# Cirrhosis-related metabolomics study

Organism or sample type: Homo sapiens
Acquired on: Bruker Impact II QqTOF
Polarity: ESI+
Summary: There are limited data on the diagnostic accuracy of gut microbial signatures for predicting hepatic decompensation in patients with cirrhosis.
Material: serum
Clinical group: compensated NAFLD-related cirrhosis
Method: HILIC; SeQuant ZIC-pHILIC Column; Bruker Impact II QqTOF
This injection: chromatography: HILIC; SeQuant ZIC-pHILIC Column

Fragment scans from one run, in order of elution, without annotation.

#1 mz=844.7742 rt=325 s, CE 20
[87.081, 26]  [89.060, 100]  [101.059, 20]  [101.097, 19]  [103.076, 46]  [115.112, 13]  [117.092, 14]  [129.092, 13]  [131.108, 17]  [133.087, 69]  [145.123, 19]  [147.103, 35]  [159.140, 20]  [177.113, 25]  [191.128, 22]  [235.155, 13]  [249.169, 12]  [842.581, 14]

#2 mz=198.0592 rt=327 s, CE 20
[180.050, 100]

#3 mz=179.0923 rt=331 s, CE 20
[105.034, 100]

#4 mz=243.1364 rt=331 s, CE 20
[69.069, 28]  [84.045, 36]  [130.052, 100]

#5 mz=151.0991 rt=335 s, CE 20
[108.045, 49]  [108.081, 45]  [110.061, 41]  [121.089, 38]  [136.040, 49]  [136.077, 100]

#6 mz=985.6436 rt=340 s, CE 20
[494.323, 2]  [496.339, 14]  [520.341, 100]  [521.345, 27]  [522.358, 52]  [523.362, 14]  [524.371, 25]  [525.377, 4]  [526.291, 2]  [985.647, 7]

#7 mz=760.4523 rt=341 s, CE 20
[87.044, 4]  [87.081, 5]  [89.060, 20]  [101.060, 6]  [103.076, 11]  [115.111, 4]  [117.091, 4]  [133.087, 20]  [147.103, 6]  [177.112, 7]  [184.074, 89]  [185.077, 6]  [191.130, 5]  [494.325, 5]  [496.341, 54]  [497.345, 14]  [498.345, 4]  [758.569, 100]

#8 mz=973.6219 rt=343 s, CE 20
[494.327, 6]  [495.331, 3]  [496.341, 100]  [497.345, 25]  [498.349, 5]  [520.340, 15]  [521.343, 4]  [522.357, 8]  [523.357, 3]  [524.372, 4]  [973.630, 5]

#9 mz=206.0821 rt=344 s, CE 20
[118.066, 100]

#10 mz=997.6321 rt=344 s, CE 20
[494.325, 6]  [496.342, 90]  [497.345, 27]  [498.351, 6]  [520.341, 100]  [521.346, 24]  [522.357, 47]  [523.361, 9]  [524.370, 14]  [544.345, 6]  [993.691, 5]  [994.689, 12]  [997.630, 13]

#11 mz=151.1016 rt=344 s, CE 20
[136.077, 100]

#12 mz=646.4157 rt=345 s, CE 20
[89.060, 64]  [133.088, 45]  [184.074, 94]  [381.317, 52]  [399.327, 100]  [415.322, 66]  [417.338, 60]  [629.390, 60]  [646.417, 57]

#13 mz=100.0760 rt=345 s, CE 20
[100.075, 100]

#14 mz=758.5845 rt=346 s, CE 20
[87.044, 4]  [89.060, 12]  [103.075, 7]  [133.087, 12]  [147.103, 5]  [177.113, 4]  [184.074, 100]  [185.077, 5]  [191.127, 4]  [496.341, 15]  [756.552, 8]

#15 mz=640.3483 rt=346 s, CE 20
[89.060, 100]  [361.274, 82]  [415.320, 81]

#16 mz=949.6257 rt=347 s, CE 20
[494.327, 10]  [496.341, 100]  [497.344, 25]  [520.343, 14]  [949.626, 8]

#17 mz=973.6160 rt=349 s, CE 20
[494.326, 6]  [496.341, 100]  [497.344, 27]  [498.349, 4]  [520.342, 19]  [521.345, 8]  [522.354, 11]  [523.359, 4]  [524.374, 5]  [973.617, 6]

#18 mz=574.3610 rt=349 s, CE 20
[572.359, 55]  [574.363, 100]

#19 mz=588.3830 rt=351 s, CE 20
[357.279, 100]  [358.283, 35]  [586.360, 52]  [588.376, 88]

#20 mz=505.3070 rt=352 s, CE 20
[104.107, 100]  [184.074, 63]  [197.081, 15]  [363.290, 18]  [503.299, 20]  [505.305, 16]

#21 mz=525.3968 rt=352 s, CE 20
[86.097, 4]  [104.107, 77]  [105.111, 10]  [125.001, 2]  [184.074, 100]  [185.077, 10]  [186.079, 3]  [258.110, 2]  [341.304, 2]  [385.276, 2]  [504.347, 1]  [505.351, 3]  [506.362, 5]  [507.366, 2]  [522.357, 21]  [523.362, 50]

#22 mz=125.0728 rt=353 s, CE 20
[125.071, 100]

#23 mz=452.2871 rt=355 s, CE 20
[155.012, 42]  [313.273, 100]  [337.273, 52]  [338.281, 21]  [339.289, 43]  [414.300, 22]  [417.242, 38]  [419.258, 29]

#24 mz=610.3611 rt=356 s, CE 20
[416.316, 68]  [434.325, 28]  [496.343, 100]  [497.349, 34]

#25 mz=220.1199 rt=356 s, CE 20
[90.055, 100]

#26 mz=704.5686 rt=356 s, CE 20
[89.060, 3]  [103.076, 2]  [104.107, 2]  [184.074, 100]  [185.077, 7]  [701.558, 4]  [702.567, 7]  [704.578, 22]

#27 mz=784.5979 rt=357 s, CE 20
[89.060, 6]  [184.074, 100]  [185.078, 11]  [782.570, 78]

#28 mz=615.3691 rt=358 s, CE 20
[385.309, 100]  [403.325, 86]

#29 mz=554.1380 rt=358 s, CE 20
[104.107, 23]  [184.074, 29]  [378.113, 36]  [496.346, 52]  [552.404, 23]  [554.145, 100]

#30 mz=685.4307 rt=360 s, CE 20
[89.060, 68]  [133.088, 51]  [184.074, 99]  [685.433, 100]

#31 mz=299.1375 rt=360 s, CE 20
[299.138, 100]

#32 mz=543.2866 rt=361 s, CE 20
[86.097, 5]  [104.108, 80]  [105.111, 5]  [184.074, 100]  [185.079, 4]  [258.109, 4]  [331.225, 4]  [526.332, 7]  [527.333, 2]

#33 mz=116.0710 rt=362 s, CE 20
[116.072, 100]

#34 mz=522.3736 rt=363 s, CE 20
[86.097, 3]  [104.107, 70]  [105.111, 4]  [125.001, 1]  [184.074, 100]  [185.077, 5]  [258.111, 2]  [502.332, 3]  [504.348, 2]  [506.362, 1]  [520.342, 50]

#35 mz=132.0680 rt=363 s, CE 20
[73.065, 100]  [86.060, 43]

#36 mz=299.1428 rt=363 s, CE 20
[255.115, 100]

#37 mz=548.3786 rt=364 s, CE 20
[104.107, 40]  [105.111, 7]  [184.074, 57]  [545.347, 10]  [546.355, 100]  [548.371, 16]

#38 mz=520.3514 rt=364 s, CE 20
[86.097, 4]  [104.107, 70]  [105.111, 4]  [125.001, 1]  [184.074, 100]  [185.078, 4]  [258.110, 2]  [502.332, 4]  [503.339, 1]  [504.345, 3]  [518.326, 1]

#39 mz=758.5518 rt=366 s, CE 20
[133.086, 3]  [184.074, 100]  [185.078, 6]  [756.549, 6]

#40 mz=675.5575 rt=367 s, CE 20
[184.074, 100]

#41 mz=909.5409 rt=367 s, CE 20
[496.343, 100]  [497.342, 31]

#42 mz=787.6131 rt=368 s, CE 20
[184.074, 100]  [185.078, 11]  [784.582, 35]  [785.588, 43]  [787.604, 53]

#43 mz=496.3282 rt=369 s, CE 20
[86.097, 4]  [104.107, 64]  [105.111, 4]  [125.001, 1]  [184.074, 100]  [185.078, 5]  [258.111, 2]  [313.274, 2]  [478.332, 6]  [479.336, 1]  [494.327, 5]

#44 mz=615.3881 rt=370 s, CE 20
[204.087, 58]  [385.309, 100]  [403.322, 57]  [520.508, 54]

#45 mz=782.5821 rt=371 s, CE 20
[184.074, 100]  [780.557, 16]  [782.572, 87]

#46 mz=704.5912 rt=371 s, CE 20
[104.107, 3]  [184.074, 100]  [185.078, 7]  [685.433, 3]  [686.435, 2]  [701.562, 4]  [702.563, 6]

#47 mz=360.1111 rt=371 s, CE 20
[149.072, 100]  [212.038, 63]  [327.122, 58]

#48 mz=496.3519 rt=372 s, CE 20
[86.097, 4]  [104.107, 66]  [105.110, 3]  [125.000, 1]  [184.074, 100]  [185.078, 5]  [258.111, 2]  [313.273, 2]  [478.331, 6]  [479.335, 1]  [494.326, 5]

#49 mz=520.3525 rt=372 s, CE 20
[86.097, 3]  [104.107, 73]  [105.111, 4]  [125.001, 1]  [184.074, 100]  [185.078, 5]  [258.111, 2]  [502.333, 4]  [503.335, 1]  [504.346, 2]  [518.325, 2]

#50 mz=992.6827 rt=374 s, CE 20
[496.340, 35]  [497.344, 11]  [989.663, 18]  [990.655, 13]  [992.679, 100]

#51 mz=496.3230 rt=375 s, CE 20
[86.097, 4]  [104.107, 69]  [105.111, 3]  [125.001, 2]  [184.074, 100]  [185.078, 5]  [258.110, 2]  [313.274, 2]  [478.331, 6]  [479.335, 2]  [494.325, 5]

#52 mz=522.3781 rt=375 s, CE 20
[86.097, 3]  [104.107, 72]  [105.111, 4]  [125.001, 1]  [184.074, 100]  [185.077, 5]  [258.111, 2]  [502.332, 3]  [504.346, 3]  [506.362, 2]  [520.343, 58]

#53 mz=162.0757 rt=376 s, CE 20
[100.076, 100]  [162.077, 59]

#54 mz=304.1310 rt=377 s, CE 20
[130.066, 100]

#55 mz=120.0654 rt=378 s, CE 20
[120.066, 100]

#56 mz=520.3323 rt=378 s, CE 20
[86.097, 3]  [104.107, 76]  [105.110, 3]  [125.001, 2]  [184.074, 100]  [185.077, 5]  [258.110, 2]  [502.331, 4]  [503.333, 1]  [504.346, 3]  [518.324, 2]

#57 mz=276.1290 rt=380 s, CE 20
[276.127, 100]

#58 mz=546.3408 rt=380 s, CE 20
[86.096, 3]  [104.107, 57]  [105.111, 4]  [184.074, 59]  [185.076, 4]  [526.332, 4]  [528.347, 3]  [544.341, 100]

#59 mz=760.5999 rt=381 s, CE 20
[184.074, 100]  [185.077, 7]  [758.570, 81]

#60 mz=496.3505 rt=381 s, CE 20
[86.097, 4]  [104.107, 71]  [105.110, 4]  [125.001, 1]  [184.074, 100]  [185.077, 6]  [258.111, 2]  [313.274, 2]  [478.332, 6]  [479.335, 2]  [494.327, 5]
